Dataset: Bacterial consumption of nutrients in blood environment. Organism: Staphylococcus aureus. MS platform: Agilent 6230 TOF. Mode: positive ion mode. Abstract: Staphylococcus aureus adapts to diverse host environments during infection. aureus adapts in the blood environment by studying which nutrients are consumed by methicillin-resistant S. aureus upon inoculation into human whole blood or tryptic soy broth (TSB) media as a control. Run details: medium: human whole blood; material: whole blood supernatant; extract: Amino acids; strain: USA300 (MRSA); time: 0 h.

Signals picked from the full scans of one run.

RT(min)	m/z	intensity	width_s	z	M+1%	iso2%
12.37	184.549	5.8e4	31	1	22	-
12.42	122.548	9.2e4	56	-	-	-
12.42	61.008	6.1e4	53	-	-	-
12.44	201.047	9.2e5	38	1	10	-
12.44	242.074	8.6e5	38	-	-	-
12.44	143.003	6.9e5	36	1	6	2
12.44	225.058	4.0e5	37	-	-	-
12.44	230.074	1.2e5	37	-	-	-
12.44	244.095	1.2e5	49	-	-	-
12.44	208.044	9.6e4	32	-	-	-
12.44	213.056	8.6e4	34	-	-	-
12.44	125.987	8.0e4	36	-	-	-
12.44	192.540	7.5e4	30	-	-	-
12.44	343.708	6.1e4	8	-	-	-
12.44	313.990	5.6e4	31	-	-	-
12.45	184.031	3.5e5	36	-	-	-
12.45	288.684	3.1e5	9	2	37	-
12.45	576.354	2.6e5	8	1	33	7
12.45	331.006	9.9e4	31	1	13	-
12.47	84.960	1.9e5	36	-	-	-
12.49	167.015	7.6e4	35	-	-	-
12.50	374.694	6.0e4	6	1	16	-
12.50	227.091	5.2e4	20	-	-	-
12.55	183.613	9.6e4	6	-	-	-
12.60	686.400	5.2e4	7	1	41	-
12.67	223.629	1.1e5	12	2	26	-
12.70	236.154	6.6e4	11	2	28	-
12.72	243.157	1.2e5	10	-	-	-
12.79	263.178	2.3e5	11	2	31	-
12.85	167.069	5.1e4	110	-	-	-
12.89	103.122	1.3e5	12	-	-	-
12.89	309.028	7.8e4	32	-	-	-
12.89	294.009	5.6e4	32	-	-	-
12.89	252.982	5.4e4	33	-	-	-
12.90	207.066	4.4e5	90	-	-	-
12.90	149.020	1.4e5	166	-	-	-
12.90	195.066	1.3e5	88	-	-	-
12.90	311.024	8.9e4	32	1	12	-
12.90	208.058	6.0e4	11	-	-	-
12.90	292.012	5.5e4	31	-	-	-
12.94	188.179	8.7e4	10	-	-	-
12.98	83.051	5.8e4	16	-	-	-
13.00	142.588	1.1e5	7	-	-	-
13.02	179.071	3.7e5	92	-	-	-
13.02	442.223	6.8e4	10	3	67	-
13.02	189.162	6.3e4	5	-	-	-
13.05	72.081	1.3e5	27	-	-	-
13.05	199.030	6.8e4	59	1	15	-
13.07	241.110	5.3e4	121	-	-	-
13.08	265.115	8.1e5	7	1	15	11
13.08	259.170	1.0e5	7	-	-	-
13.08	327.687	6.5e4	8	2	37	-
13.12	141.105	5.5e4	7	-	-	-
13.18	146.166	6.7e5	9	1	10	-
13.18	259.631	9.8e4	10	-	-	-
13.22	247.662	7.3e4	10	2	36	-
13.23	160.181	1.7e5	10	1	11	-
13.27	75.077	7.8e4	11	-	-	-
13.35	133.133	4.2e5	22	-	-	-
13.47	203.225	1.5e5	11	1	12	-
13.92	576.305	5.6e4	19	2	68	-
13.93	384.542	8.0e4	19	3	60	-
15.38	143.065	5.4e4	162	-	-	-
15.77	122.548	8.2e4	44	-	-	-
16.40	122.548	7.5e4	8	-	-	-
16.60	197.114	1.2e5	222	-	-	-
16.67	197.114	1.2e5	20	-	-	-
16.67	106.086	9.3e4	15	-	-	-
16.68	122.548	6.7e4	19	-	-	-
16.83	197.079	8.7e4	20	-	-	-
17.25	197.106	1.2e5	15	-	-	-
17.25	122.548	6.7e4	13	-	-	-
17.40	197.114	1.2e5	30	-	-	-
17.53	179.075	1.4e5	30	-	-	-
17.65	197.079	9.8e4	30	-	-	-
18.08	197.079	9.6e4	25	-	-	-
18.21	122.548	7.7e4	101	-	-	-
18.23	197.114	1.2e5	25	-	-	-
18.70	197.114	1.3e5	35	-	-	-
18.85	197.105	1.3e5	10	-	-	-
18.86	197.079	1.0e5	35	-	-	-
19.80	197.105	1.3e5	12	-	-	-
19.80	269.115	6.0e4	31	-	-	-
20.00	122.547	7.5e4	46	-	-	-
20.25	269.114	5.4e4	24	-	-	-
20.51	197.114	1.3e5	97	-	-	-
20.61	179.077	1.3e5	46	-	-	-
20.70	122.547	7.8e4	40	-	-	-
20.83	197.079	1.0e5	97	-	-	-
20.90	122.547	7.7e4	13	-	-	-
21.08	197.105	1.3e5	9	-	-	-
21.13	269.115	5.4e4	30	-	-	-
21.43	197.105	1.2e5	22	-	-	-
21.89	197.106	1.3e5	8	-	-	-
21.91	122.548	8.0e4	34	-	-	-
22.13	122.548	6.5e4	8	-	-	-
22.61	197.106	1.3e5	12	-	-	-
22.69	197.079	1.0e5	58	-	-	-
23.21	197.106	1.3e5	35	-	-	-
23.68	269.115	5.1e4	12	-	-	-
